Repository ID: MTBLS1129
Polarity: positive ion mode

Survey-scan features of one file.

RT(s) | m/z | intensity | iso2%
537 | 560.500 | 6.1e3 | -
537 | 766.573 | 6.0e3 | -
540 | 279.094 | 4.2e4 | -
540 | 304.302 | 2.8e4 | -
540 | 284.297 | 1.5e4 | -
540 | 332.332 | 1.1e4 | -
540 | 393.215 | 7.5e3 | -
540 | 310.310 | 6.0e3 | -
541 | 784.581 | 1.4e4 | -
541 | 806.564 | 8.2e3 | -
550 | 758.567 | 4.9e4 | -
550 | 780.551 | 2.5e4 | -
552 | 488.362 | 5.8e3 | -
553 | 229.142 | 6.7e3 | -
564 | 229.142 | 7.0e3 | -
568 | 429.372 | 1.1e4 | -
570 | 284.296 | 1.8e4 | -
570 | 209.202 | 1.6e4 | -
570 | 332.332 | 1.0e4 | -
570 | 312.327 | 8.7e3 | -
570 | 280.096 | 8.0e3 | -
570 | 393.213 | 7.3e3 | -
571 | 220.023 | 5.6e3 | -
575 | 553.388 | 6.1e4 | 7
575 | 531.406 | 2.7e4 | -
575 | 532.392 | 1.1e4 | -
577 | 220.026 | 5.3e3 | -
583 | 229.139 | 8.9e3 | -
586 | 229.142 | 9.1e3 | -
597 | 738.548 | 6.7e3 | -
600 | 304.302 | 3.5e4 | -
600 | 209.202 | 1.8e4 | -
600 | 332.332 | 1.2e4 | -
600 | 338.344 | 1.0e4 | -
600 | 141.000 | 7.7e3 | -
600 | 280.097 | 6.8e3 | -
601 | 532.383 | 9.6e3 | -
601 | 229.142 | 1.0e4 | -
602 | 229.139 | 9.8e3 | -
605 | 220.026 | 6.0e3 | -
610 | 217.104 | 1.2e4 | -
611 | 558.487 | 5.5e4 | 5
611 | 518.494 | 3.4e4 | 7
611 | 492.476 | 7.9e3 | 7
612 | 229.142 | 9.2e3 | -
612 | 220.023 | 5.4e3 | -
614 | 445.367 | 6.4e3 | 13
614 | 220.026 | 5.4e3 | -
614 | 229.139 | 9.6e3 | -
620 | 139.987 | 8.8e3 | -
620 | 141.957 | 5.3e3 | -
623 | 185.114 | 7.3e3 | -
624 | 229.142 | 8.7e3 | -
625 | 229.139 | 8.9e3 | -
629 | 229.142 | 9.1e3 | -
629 | 220.026 | 5.5e3 | -
630 | 123.091 | 1.4e4 | -
630 | 338.344 | 1.1e4 | -
630 | 310.312 | 7.4e3 | -
630 | 393.213 | 5.3e3 | -
631 | 102.128 | 5.5e4 | -
631 | 138.103 | 1.3e4 | -
631 | 111.091 | 1.8e4 | -
631 | 166.107 | 1.3e4 | -
631 | 150.102 | 8.2e3 | -
631 | 109.075 | 6.4e3 | -
631 | 125.084 | 2.4e4 | -
632 | 118.123 | 3.2e4 | -
632 | 97.076 | 7.8e3 | -
634 | 663.496 | 3.0e4 | 8
635 | 437.193 | 9.5e3 | -
635 | 642.579 | 7.6e3 | 9
635 | 301.075 | 5.7e3 | -
635 | 537.339 | 8.1e4 | 4
635 | 493.313 | 8.1e4 | -
635 | 581.367 | 6.5e4 | 4
635 | 449.288 | 6.3e4 | -
635 | 413.266 | 4.8e4 | -
635 | 405.261 | 4.0e4 | -
635 | 147.103 | 3.7e4 | -
635 | 158.965 | 2.6e4 | -
635 | 361.235 | 1.6e4 | -
635 | 881.752 | 1.1e4 | 24
635 | 359.240 | 9.4e3 | -
635 | 229.142 | 8.3e3 | -
635 | 907.768 | 7.1e3 | -
635 | 326.876 | 6.8e3 | -
635 | 254.141 | 5.9e3 | -
635 | 226.952 | 4.3e4 | -
635 | 625.390 | 4.2e4 | 5
635 | 106.059 | 2.3e4 | -
635 | 669.418 | 2.2e4 | -
635 | 165.113 | 1.8e4 | -
635 | 217.107 | 1.1e4 | -
635 | 121.966 | 1.1e4 | -
635 | 713.441 | 9.6e3 | -
635 | 148.087 | 9.0e3 | -
635 | 421.209 | 6.6e3 | -
635 | 189.114 | 5.8e3 | -
636 | 828.550 | 9.3e4 | -
636 | 247.167 | 9.0e4 | -
636 | 824.547 | 6.4e4 | -
636 | 874.553 | 5.7e4 | -
636 | 878.582 | 4.5e4 | -
636 | 802.537 | 3.8e4 | -
636 | 877.570 | 3.3e4 | -
636 | 852.558 | 3.1e4 | -
636 | 261.130 | 2.8e4 | -
636 | 305.157 | 2.4e4 | -
636 | 524.274 | 2.3e4 | -
636 | 620.435 | 9.4e3 | -
636 | 288.920 | 7.2e4 | -
636 | 782.851 | 6.1e4 | -
636 | 349.184 | 4.2e4 | -
636 | 816.588 | 3.8e4 | 38
636 | 666.484 | 3.4e4 | -
636 | 876.562 | 3.2e4 | -
636 | 797.521 | 2.5e4 | -
636 | 884.599 | 2.0e4 | -
636 | 858.598 | 2.0e4 | -
636 | 709.581 | 1.9e4 | -
636 | 767.574 | 1.8e4 | -
636 | 309.088 | 1.7e4 | -
636 | 854.567 | 1.7e4 | -
636 | 810.887 | 1.6e4 | -
636 | 896.538 | 1.5e4 | -
636 | 856.577 | 1.5e4 | -
636 | 393.210 | 1.5e4 | -
636 | 721.476 | 1.4e4 | -
636 | 437.236 | 1.3e4 | -
636 | 291.889 | 1.3e4 | -
636 | 860.609 | 8.9e3 | -
636 | 306.892 | 7.1e3 | -
636 | 898.550 | 6.4e3 | -
636 | 754.539 | 7.4e4 | -
636 | 830.566 | 6.9e4 | -
636 | 494.811 | 6.2e4 | -
636 | 239.966 | 3.8e4 | -
636 | 344.874 | 3.3e4 | -
636 | 742.535 | 2.4e4 | -
636 | 858.590 | 2.2e4 | -
636 | 844.533 | 2.1e4 | -
636 | 764.552 | 1.8e4 | -
636 | 492.814 | 1.7e4 | -
636 | 385.902 | 1.5e4 | -
636 | 257.939 | 1.4e4 | -
636 | 791.563 | 1.2e4 | -
636 | 894.545 | 1.2e4 | -
636 | 328.898 | 9.4e3 | -
636 | 544.339 | 7.8e3 | -
636 | 405.252 | 7.2e3 | -
636 | 216.950 | 6.4e3 | -
636 | 760.863 | 9.8e4 | -
636 | 703.844 | 9.3e4 | -
636 | 794.601 | 7.8e4 | -
636 | 758.849 | 6.4e4 | -
636 | 768.576 | 6.3e4 | -
636 | 412.776 | 6.2e4 | -
636 | 731.603 | 6.2e4 | -
636 | 424.776 | 5.8e4 | -
636 | 746.573 | 5.4e4 | -
636 | 506.359 | 5.3e4 | -
636 | 411.770 | 5.1e4 | -
636 | 184.072 | 5.1e4 | -
636 | 744.571 | 5.1e4 | -
636 | 504.344 | 4.7e4 | -
636 | 836.613 | 3.9e4 | -
636 | 689.557 | 3.9e4 | -
636 | 413.784 | 3.1e4 | -
636 | 776.556 | 3.0e4 | -
636 | 426.320 | 2.9e4 | -
636 | 394.749 | 2.7e4 | -
636 | 502.294 | 2.7e4 | -
636 | 751.051 | 2.5e4 | -
636 | 729.589 | 2.5e4 | -
636 | 319.193 | 2.5e4 | -
636 | 362.259 | 2.4e4 | -
636 | 778.557 | 2.4e4 | -
636 | 395.756 | 2.3e4 | -
636 | 770.613 | 2.2e4 | -
636 | 198.939 | 2.1e4 | -
636 | 391.778 | 2.0e4 | -
636 | 763.608 | 2.0e4 | -
636 | 364.258 | 2.0e4 | -
636 | 386.761 | 1.8e4 | -
636 | 603.533 | 1.8e4 | -
636 | 870.483 | 1.7e4 | -
636 | 464.748 | 1.7e4 | -
636 | 605.548 | 1.7e4 | -
636 | 463.740 | 1.7e4 | -
636 | 385.277 | 1.7e4 | -
636 | 745.599 | 1.7e4 | -
636 | 750.045 | 1.7e4 | -
636 | 769.556 | 1.7e4 | -
636 | 321.210 | 1.6e4 | -
636 | 361.271 | 1.6e4 | -
636 | 718.578 | 1.5e4 | 53
636 | 764.060 | 1.5e4 | -
636 | 490.813 | 1.4e4 | -
636 | 453.785 | 1.4e4 | -
